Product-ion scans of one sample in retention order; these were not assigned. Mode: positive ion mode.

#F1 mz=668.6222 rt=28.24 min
Ion m/z,RelativeIntensity
651.7264,114
371.3599,730
370.3823,1000
369.3541,514

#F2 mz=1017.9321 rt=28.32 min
Ion m/z,RelativeIntensity
737.6689,60
729.5932,47
649.5677,443
647.6003,221
565.4903,46
493.4506,58
369.2977,1000

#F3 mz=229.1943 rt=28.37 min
Ion m/z,RelativeIntensity
212.2404,57
201.2065,730
187.9033,34
187.1193,526
173.0715,861
161.1148,70
159.0675,646
149.1473,97
147.0334,1000
145.0742,143
135.0540,429
133.0035,628
131.0529,92
123.1423,37
121.1157,205
119.0475,363
111.1453,40
109.1029,70
107.0815,122
105.0320,59
95.0791,151
81.0748,166

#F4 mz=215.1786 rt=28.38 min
Ion m/z,RelativeIntensity
187.1996,846
173.0369,451
171.0263,39
159.8964,64
159.0704,1000
155.0495,46
147.1247,114
145.1046,487
135.0743,228
133.0314,882
131.0431,102
123.0797,68
121.0612,324
119.0155,459
107.0765,217
105.0487,210
95.0984,94
83.0179,37

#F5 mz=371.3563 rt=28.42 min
Ion m/z,RelativeIntensity
288.3494,617
274.3253,502
260.2761,572
259.2913,430
258.2816,682
245.2680,421
244.2533,1000
243.2628,476
234.2507,445
230.2301,347
220.2428,264
216.2160,604
215.1939,271
205.2000,267
204.2033,396
203.2390,357
190.1852,461
189.1487,319
176.1537,317
175.1575,282
162.1242,445
161.1447,445
150.0904,300
149.0818,330
148.0460,345
147.1000,304
136.0431,258
135.0677,385

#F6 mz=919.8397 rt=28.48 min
Ion m/z,RelativeIntensity
919.8326,557
902.8123,249
901.9987,430
900.9241,506
674.5240,260
653.7365,153
648.7018,245
647.6680,284
646.6492,494
645.6418,404
636.7540,485
635.8363,224
632.5625,129
622.6303,400
621.6464,355
620.6389,918
619.5045,1000
617.6517,133
606.5055,152
605.5729,217
604.5316,737
603.5972,253
591.8213,148
578.4871,367
577.4709,228
576.5139,174
575.5516,296
550.5755,259

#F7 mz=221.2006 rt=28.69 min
Ion m/z,RelativeIntensity
204.0716,247
203.1270,1000
193.0913,245
189.1907,174
179.0877,110
177.1204,397
175.1519,185
164.1510,161
163.1951,172
162.0208,296
160.9869,397
150.0988,109
146.1543,59
137.0851,228
136.0840,296
135.0322,66
123.0763,206
109.0382,184
95.0794,69

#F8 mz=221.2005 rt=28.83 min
Ion m/z,RelativeIntensity
206.2520,38
203.0620,1000
193.1834,352
178.2317,120
175.1578,396
164.1860,459
163.1192,251
162.0263,56
161.1498,228
151.0427,270
150.1895,96
139.1288,87
136.1641,156
135.0919,39
133.0940,103
125.1619,135
123.1416,488
122.0977,65
117.0192,54
111.1466,238
110.0845,32
109.0362,546
81.1043,59

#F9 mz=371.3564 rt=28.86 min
Ion m/z,RelativeIntensity
314.3395,297
300.3130,176
288.2981,576
287.3226,190
286.2960,216
274.2838,571
273.3015,220
272.2947,173
260.2760,731
259.2962,390
258.2879,693
257.3129,289
248.2732,259
246.2792,190
245.2514,202
244.2478,1000
243.2513,490
234.2727,318
230.2309,359
229.2284,204
218.2616,211
217.2361,171
216.2385,477
215.2465,330
206.2442,212
205.2502,186
204.2324,326
203.2581,271

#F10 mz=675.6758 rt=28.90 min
Ion m/z,RelativeIntensity
371.3877,36
370.3769,50
369.4112,67
307.2097,433
306.2184,1000
305.2124,769

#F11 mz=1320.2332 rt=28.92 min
Ion m/z,RelativeIntensity
1310.7413,1000
1303.5933,218
1302.9332,208
1302.1486,475
1285.1106,378
1284.3446,431
1269.3707,382
1264.2625,115
1260.3579,431
1257.6101,485
1189.9329,164
1165.3547,223
1064.5999,245
1025.1659,147
612.6790,202

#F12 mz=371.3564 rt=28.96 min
Ion m/z,RelativeIntensity
314.3457,223
288.2325,486
274.1964,458
260.1867,672
259.2032,303
258.1882,554
257.1979,242
245.1532,220
244.1454,1000
243.1628,457
234.1650,372
230.1633,279
220.1194,225
216.0940,393
215.0983,234
204.1169,341
203.0769,253
190.1140,306
189.1029,237
176.0798,269
175.0675,253
162.0618,331
161.0535,297
149.0311,263
148.0320,238
147.0321,308
136.0294,203
135.0113,268

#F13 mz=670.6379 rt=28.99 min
Ion m/z,RelativeIntensity
653.5547,224
652.5704,211
634.7587,36
611.4091,51
555.3635,70
523.5175,33
482.2617,52
403.2682,32
397.3333,31
371.4484,112
370.4345,259
369.4026,135
303.2234,1000
283.3225,113

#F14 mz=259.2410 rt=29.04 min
Ion m/z,RelativeIntensity
259.2393,1000
231.2102,10
217.1947,18
203.1794,107
189.1639,60
177.1634,26
175.1479,84
165.1634,9
163.1480,33
162.1360,9
161.1324,96
151.1478,12
149.1322,35
148.1194,8
147.1167,249
137.1325,12
135.1168,34
133.1011,126
123.1168,23
121.1009,42
119.0854,65
109.1011,48
107.0853,43
105.0696,42
95.0852,66
93.0695,13
91.0539,11

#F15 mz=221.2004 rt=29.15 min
Ion m/z,RelativeIntensity
205.1227,44
204.0220,143
203.1504,1000
193.0960,382
179.9125,109
179.1188,184
178.1039,41
175.0933,163
164.9893,232
164.0264,169
161.8631,68
161.0512,355
157.0214,31
150.0465,117
148.9095,132
136.0448,73
135.0735,44
133.0735,98
126.9185,40
123.1461,69
122.0017,38
116.9985,114
109.0280,59
95.1022,103

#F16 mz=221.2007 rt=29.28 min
Ion m/z,RelativeIntensity
204.1966,154
203.0952,1000
193.1175,214
180.1090,37
179.2186,259
177.1827,168
175.1664,235
165.1233,167
164.1693,58
162.0469,111
161.0671,307
155.1446,65
150.0859,240
149.1844,108
133.1332,40
123.0025,100
121.0717,38

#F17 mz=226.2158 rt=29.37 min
Ion m/z,RelativeIntensity
209.2042,53
208.2052,232
184.1488,86
168.1655,73
167.1264,885
166.0583,1000
155.0791,43
150.0935,134
141.0883,229
123.1025,98
122.0955,44
100.1278,408
86.0797,413

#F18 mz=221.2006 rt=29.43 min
Ion m/z,RelativeIntensity
204.1340,119
203.2082,1000
193.1405,409
179.2033,252
175.1087,197
165.0490,80
164.1316,131
163.0694,316
162.0763,153
161.0681,264
151.1011,45
150.1299,194
147.0669,156
145.8640,87
136.0188,130
135.1401,70
133.0644,179
121.9859,38
121.1647,73
109.1423,144

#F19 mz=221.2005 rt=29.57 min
Ion m/z,RelativeIntensity
204.1709,92
203.0542,1000
193.1716,128
192.1812,87
189.0779,55
179.1532,271
175.1319,209
165.0937,173
163.1632,124
162.1384,255
161.0814,240
158.8024,63
151.0873,63
147.1628,35
139.9776,38
136.0763,140
133.1479,69
125.0886,42
118.9951,52
110.9273,37
109.0885,69

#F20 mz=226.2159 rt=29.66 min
Ion m/z,RelativeIntensity
209.2178,96
208.1473,176
184.2132,91
167.1352,802
166.0647,1000
150.1215,232
141.0907,285
123.0566,97
122.0355,30
100.0883,423
86.0891,380

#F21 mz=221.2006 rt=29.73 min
Ion m/z,RelativeIntensity
204.1828,454
203.1650,1000
193.1956,200
185.2316,112
180.0188,69
179.2093,288
178.2067,181
177.0592,105
175.8955,98
175.1408,305
165.1158,117
164.1889,235
162.0506,207
161.0597,471
153.1703,73
150.0802,91
149.1137,144
147.0225,113
136.0477,211
113.0213,44
107.0956,92
95.1077,140

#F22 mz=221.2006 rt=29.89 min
Ion m/z,RelativeIntensity
204.1789,129
203.2506,1000
193.2093,56
180.0863,59
179.1576,149
177.1091,92
164.1461,73
163.0630,86
162.0255,163
161.0461,360
159.1313,40
152.1581,55
151.1819,126
150.1363,65
136.0956,115
126.0641,64
124.1131,44
123.1257,85

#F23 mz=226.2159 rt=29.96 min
Ion m/z,RelativeIntensity
209.1744,88
184.1627,44
169.1816,54
168.0132,37
167.1024,723
166.0893,1000
154.9091,63
150.0865,137
141.0705,207
123.1628,76
122.1503,67
100.1374,402
72.0272,46

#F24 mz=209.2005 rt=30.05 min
Ion m/z,RelativeIntensity
192.2208,160
191.0989,1000
182.2107,565
181.1464,30
167.0630,413
166.2046,109
163.1961,70
153.1253,147
152.0856,342
149.9897,34
148.9709,629
139.0970,268
135.1612,54
124.0446,168
121.0531,45
100.1376,111

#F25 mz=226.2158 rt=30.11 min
Ion m/z,RelativeIntensity
209.1342,109
208.1120,210
184.2112,60
169.1055,36
168.1013,51
167.0846,652
166.0308,1000
165.0733,80
155.1763,54
150.0212,161
141.0351,199
136.1268,35
127.0222,54
123.0606,79
122.1302,46
100.0558,339
86.0916,418

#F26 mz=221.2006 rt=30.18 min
Ion m/z,RelativeIntensity
204.1758,246
203.1682,1000
191.1352,50
185.0573,32
180.0897,37
179.1976,173
178.1829,47
177.1528,91
175.1709,204
164.9683,115
164.1652,71
163.1276,192
162.0327,208
160.9941,356
157.1026,117
151.0438,49
149.0914,40
147.1684,87
145.0913,44
143.0298,81
138.0912,41
136.1583,78
135.1290,43
131.0488,36
95.0582,46
85.0966,79

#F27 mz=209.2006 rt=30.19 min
Ion m/z,RelativeIntensity
192.2413,142
191.0920,1000
190.1534,97
182.8760,35
182.1673,639
177.1693,31
168.0564,48
167.1512,607
153.0860,154
152.1374,428
151.1162,79
150.0612,36
149.0008,915
139.1396,262
138.1768,33
135.1279,47
124.1068,156
121.1273,34
110.1059,102
109.0504,47
100.1309,140
83.1182,56

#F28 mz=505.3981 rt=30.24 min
Ion m/z,RelativeIntensity
498.0189,58
497.0800,995
495.9510,65
488.4526,259
487.4223,1000
469.5405,120
463.4118,72
461.4176,107
460.3972,57
459.5585,102
447.3305,258
445.4741,321
443.3452,55
431.4191,78
429.3672,75
424.1690,63
423.3131,107
421.1864,138
420.2165,121
419.4354,95
415.3302,54
399.2353,69
387.2930,79
355.3792,78
332.3852,77
317.2879,61
263.1674,60
253.0341,69

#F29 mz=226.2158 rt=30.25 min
Ion m/z,RelativeIntensity
209.2345,143
208.1988,131
184.1079,61
168.1828,53
167.1302,797
166.0764,1000
155.1476,36
150.0997,188
141.0831,240
136.1507,35
123.0534,85
122.1005,30

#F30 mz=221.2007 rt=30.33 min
Ion m/z,RelativeIntensity
203.2315,1000
193.2090,272
191.1880,63
180.0395,61
179.0941,333
177.1449,159
175.0482,308
165.0135,39
164.1258,321
162.0550,305
161.0074,258
155.1408,89
152.9783,32
150.1596,58
138.0691,49
137.1245,167
133.1509,74
123.0279,84
113.1394,34
111.1454,34
109.0893,51

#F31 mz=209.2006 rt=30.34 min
Ion m/z,RelativeIntensity
191.0287,1000
182.1927,735
181.1501,35
167.1200,476
166.2111,193
163.1285,122
153.0781,229
152.1200,336
151.1591,109
149.8433,72
148.9558,748
139.0387,244
135.1627,66
124.0903,104
122.9896,62
121.1244,37
100.0569,122

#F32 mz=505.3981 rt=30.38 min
Ion m/z,RelativeIntensity
497.0652,1000
489.2868,32
488.3738,124
487.4180,489
470.3845,31
469.4900,153
463.6738,88
460.6575,51
453.3859,35
449.3607,53
448.3185,51
447.3145,140
446.4281,63
445.4076,159
443.4713,86
431.2864,57
430.3147,43
428.3318,43
420.3577,130
419.3485,31
417.4213,60
384.7943,43
357.2607,32
331.2193,33
329.2948,105
253.1349,65
245.2784,34
235.1812,30

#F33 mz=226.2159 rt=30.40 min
Ion m/z,RelativeIntensity
209.1088,80
208.0920,167
184.1053,56
169.1274,44
167.0649,685
166.0233,1000
165.1925,38
154.9869,40
150.0468,141
140.9860,220
128.0618,32
123.1204,65
122.0337,37
100.0836,282
86.0714,344

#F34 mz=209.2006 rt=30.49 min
Ion m/z,RelativeIntensity
192.1893,240
191.0591,1000
182.9902,31
182.2151,698
181.1711,81
167.9963,31
167.1837,375
165.1902,44
163.2093,56
153.1434,153
152.1502,321
150.0561,83
148.9883,790
139.1748,317
126.1676,35
124.1268,99
113.1299,77
110.0874,44
100.1289,244
83.1148,70

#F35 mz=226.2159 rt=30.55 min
Ion m/z,RelativeIntensity
209.1980,113
208.0862,187
184.1163,57
169.1657,44
168.1087,42
167.0771,709
166.0458,1000
165.0480,42
150.0894,152
141.0248,200
123.0821,82
86.0997,354
72.1042,31

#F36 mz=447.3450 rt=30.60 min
Ion m/z,RelativeIntensity
430.4177,35
308.2027,321
307.2675,212
290.2184,853
289.2562,713
288.0534,61
166.9695,30
150.0212,48
148.9763,79
142.0780,503
141.0690,1000
100.0675,111
99.0535,279
86.0949,101
85.0859,352

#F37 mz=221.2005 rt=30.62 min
Ion m/z,RelativeIntensity
205.1207,34
204.0685,199
203.1054,1000
188.9458,117
179.1183,136
177.1450,46
175.1933,483
165.0537,177
164.1668,54
162.1853,429
161.0628,333
150.0742,147
137.1004,89
136.1180,122
135.1678,156
133.1552,98
80.9770,56

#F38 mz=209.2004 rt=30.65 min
Ion m/z,RelativeIntensity
191.0861,918
182.1707,873
173.0733,52
167.0251,350
166.2086,77
163.1292,48
153.1825,265
152.1371,459
150.1898,35
149.0296,1000
147.0800,33
139.0595,340
135.1474,94
133.1096,36
127.1456,35
124.0254,180
122.9777,47
121.1304,61
110.1336,49

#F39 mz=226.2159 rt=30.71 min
Ion m/z,RelativeIntensity
209.1979,91
208.0906,176
184.1292,63
169.0864,55
168.1419,72
167.0441,712
166.0178,1000
155.1285,32
150.0675,126
141.0074,193
123.0871,57
100.0667,283

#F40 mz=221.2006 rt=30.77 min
Ion m/z,RelativeIntensity
204.0851,166
203.0337,1000
193.1390,49
190.9954,51
185.1585,58
179.0802,116
177.1262,116
175.0400,150
165.0367,121
164.1639,250
163.1318,442
161.9824,284
161.1060,241
160.1115,43
147.0828,53
139.0182,33
136.0486,62
133.0493,135
124.0237,34
123.1516,61
111.1045,42
109.0041,60

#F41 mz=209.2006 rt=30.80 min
Ion m/z,RelativeIntensity
192.1731,131
191.0983,1000
182.2159,564
167.0558,433
166.0931,122
163.0756,150
152.1080,372
151.0746,49
149.9918,57
148.9864,708
139.1565,227
126.1053,53
124.0992,125
83.0793,32

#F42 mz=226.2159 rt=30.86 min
Ion m/z,RelativeIntensity
209.1441,102
208.2197,146
184.2185,61
167.9849,41
167.1122,665
166.0776,1000
165.1019,43
155.1090,35
150.1710,118
141.0628,205
136.1709,38
100.0754,284
86.0627,357

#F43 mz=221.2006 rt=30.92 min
Ion m/z,RelativeIntensity
204.0619,264
203.0519,1000
193.1849,146
180.0016,120
179.1595,124
177.1201,96
175.1636,218
173.1910,47
164.9984,47
163.1300,85
161.9416,168
160.9838,244
151.0678,40
150.0589,80
148.9718,81
147.9337,129
136.9109,57
133.0074,58
121.0228,35

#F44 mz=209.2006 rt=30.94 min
Ion m/z,RelativeIntensity
192.0628,284
191.0674,1000
182.1092,541
181.1900,90
177.0265,38
167.0051,424
166.1971,96
163.1295,82
153.1099,137
152.1180,271
151.0701,50
150.0941,35
148.9257,737
139.0238,305
135.0394,50
124.0703,113
121.0282,31
110.1302,38
109.0379,31
100.1030,183

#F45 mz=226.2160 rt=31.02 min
Ion m/z,RelativeIntensity
209.1795,62
208.1309,211
184.0903,57
169.0690,54
168.1152,51
167.0908,519
166.0637,1000
165.1036,61
155.1068,47
150.0981,148
141.0513,171
136.1598,31
123.1260,85
100.0958,308

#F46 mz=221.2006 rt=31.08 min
Ion m/z,RelativeIntensity
204.0476,251
203.0869,1000
193.1277,177
192.0834,46
185.1745,57
180.0079,61
179.1080,109
178.1269,111
177.0940,173
175.1192,464
165.0573,94
164.1267,187
163.0070,125
161.9178,285
161.0615,474
152.1693,37
150.1305,45
149.0719,90
147.1281,52
140.9988,71
137.1317,79
136.0269,61
132.9855,98
125.0472,80
122.0769,90
113.0174,53
111.0877,46

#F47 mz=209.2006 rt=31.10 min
Ion m/z,RelativeIntensity
192.0840,214
191.1729,917
182.1165,811
181.0026,51
177.0210,43
173.1159,41
168.0141,31
167.0504,467
163.0539,75
153.0976,170
152.0838,378
150.9816,41
148.9278,1000
139.0268,214
137.9621,41
124.0402,96
123.0894,38
121.0421,33
100.1261,135

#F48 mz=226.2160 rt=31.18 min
Ion m/z,RelativeIntensity
209.2060,95
208.1514,183
168.1420,72
167.1403,636
166.1033,1000
150.1300,107
140.9660,191
123.1327,60
100.0773,304
86.1067,377
72.0929,49

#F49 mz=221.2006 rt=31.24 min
Ion m/z,RelativeIntensity
204.0658,225
203.1111,1000
194.2082,49
193.0880,108
188.8825,58
185.0242,39
180.0588,72
179.1149,431
178.1097,96
176.9646,108
175.1057,177
165.1694,111
164.2044,313
163.0404,205
162.0389,142
161.0295,256
159.0127,34
150.1596,91
147.1727,33
136.0825,168
134.9564,77
132.9507,43
125.0399,75
123.1075,38
122.1405,56
119.0894,118
110.9967,144
109.0325,65

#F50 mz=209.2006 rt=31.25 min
Ion m/z,RelativeIntensity
192.0255,188
191.0219,1000
181.1982,68
177.1013,50
173.1936,40
167.0549,530
166.1928,47
165.1625,32
163.0824,32
153.1138,196
152.1632,433
151.1027,135
150.1747,42
148.9470,812
147.0884,40
139.0627,155
138.1252,62
135.0521,33
125.0795,50
123.9818,115
111.9554,43
110.0298,51
100.0628,217

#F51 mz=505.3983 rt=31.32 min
Ion m/z,RelativeIntensity
497.0610,1000
488.3304,239
487.3935,714
470.1151,118
461.2051,59
448.1373,65
447.2903,236
446.2455,132
445.2761,233
431.2753,71
429.1202,46
423.2710,124
421.2546,67
420.3392,56
417.3671,113
399.4532,56
393.1245,81
389.2794,53
387.2073,46
333.1562,44
330.3596,44
329.3820,116
305.3018,42
284.1258,40
281.8474,42
267.1079,64
253.0052,69
219.2745,44

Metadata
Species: Homo sapiens
Instrument: LTQ Velos ETD
Sample: material: blood plasma; clinical group: undiagnosed disease network participant (proband or relative); method: LC-MS/MS lipidomics positive mode
Study: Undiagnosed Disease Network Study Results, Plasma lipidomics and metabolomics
